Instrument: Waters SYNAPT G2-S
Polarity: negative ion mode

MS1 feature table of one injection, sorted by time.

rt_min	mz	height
6.84	446.904	5.3e2
6.84	560.229	5.1e2
6.84	238.932	4.2e2
6.86	564.259	3.5e3
6.86	180.973	1.8e3
6.86	431.228	1.6e3
6.86	159.103	1.5e3
6.86	649.357	8.9e2
6.86	498.261	7.7e2
6.86	562.247	6.3e2
6.86	102.957	6.2e2
6.86	232.925	5.3e2
6.86	632.250	5.1e2
6.86	365.234	5.0e2
6.86	288.619	4.1e2
6.87	494.257	3.2e3
6.87	316.948	2.5e3
6.87	291.083	2.3e3
6.87	492.242	2.2e3
6.87	272.093	1.7e3
6.87	359.070	1.5e3
6.87	183.103	1.2e3
6.87	139.113	1.1e3
6.87	316.121	1.0e3
6.87	570.309	1.0e3
6.87	285.066	8.0e2
6.87	296.616	5.8e2
6.87	503.301	5.6e2
6.87	450.881	5.1e2
6.89	561.307	1.1e3
6.89	612.281	9.8e2
6.89	146.962	8.8e2
6.89	279.623	5.2e2
6.91	310.931	1.0e3
6.91	413.037	8.0e2
6.92	634.262	4.3e3
6.92	423.274	4.3e3
6.92	702.249	3.4e3
6.92	770.236	2.5e3
6.92	491.260	1.5e3
6.92	556.247	1.5e3
6.92	523.327	9.5e2
6.92	359.185	6.8e2
6.92	610.304	5.0e2
6.94	628.245	1.2e3
6.94	696.231	1.0e3
6.94	553.335	9.2e2
6.94	838.221	8.4e2
6.94	764.219	5.1e2
6.94	499.250	5.0e2
6.94	301.129	4.4e2
6.94	499.331	4.2e2
6.96	644.239	2.9e3
6.96	585.272	2.6e3
6.96	1103.545	2.1e3
6.96	780.213	1.2e3
6.96	552.227	8.3e2
6.96	559.293	6.5e2
6.96	788.233	6.3e2
6.96	990.189	4.3e2
6.96	273.133	4.2e2
6.99	484.272	4.2e3
6.99	1013.579	7.2e2
6.99	490.225	6.5e2
6.99	1033.539	4.1e2
7.00	1067.522	2.8e3
7.00	614.208	1.6e3
7.00	514.868	1.5e3
7.00	1113.524	1.5e3
7.00	1083.486	1.2e3
7.00	1181.508	1.1e3
7.00	568.201	1.1e3
7.02	514.898	3.9e3
7.02	514.791	3.4e3
7.02	598.237	3.4e3
7.02	626.296	1.7e3
7.02	536.264	1.7e3
7.02	1109.511	1.1e3
7.02	547.293	1.1e3
7.02	487.235	1.0e3
7.02	1135.509	1.0e3
7.02	654.199	8.2e2
7.02	682.197	6.1e2
7.02	1177.493	4.7e2
7.04	162.026	3.5e3
7.04	712.226	1.9e3
7.04	666.222	1.7e3
7.04	640.230	1.2e3
7.04	549.304	1.1e3
7.04	848.199	9.7e2
7.04	734.213	8.9e2
7.04	599.258	8.7e2
7.04	922.207	8.6e2
7.04	776.201	7.0e2
7.04	288.621	5.7e2
7.04	672.238	5.6e2
7.04	534.220	4.3e2
7.06	329.114	2.3e3
7.06	715.327	2.2e3
7.06	854.218	2.2e3
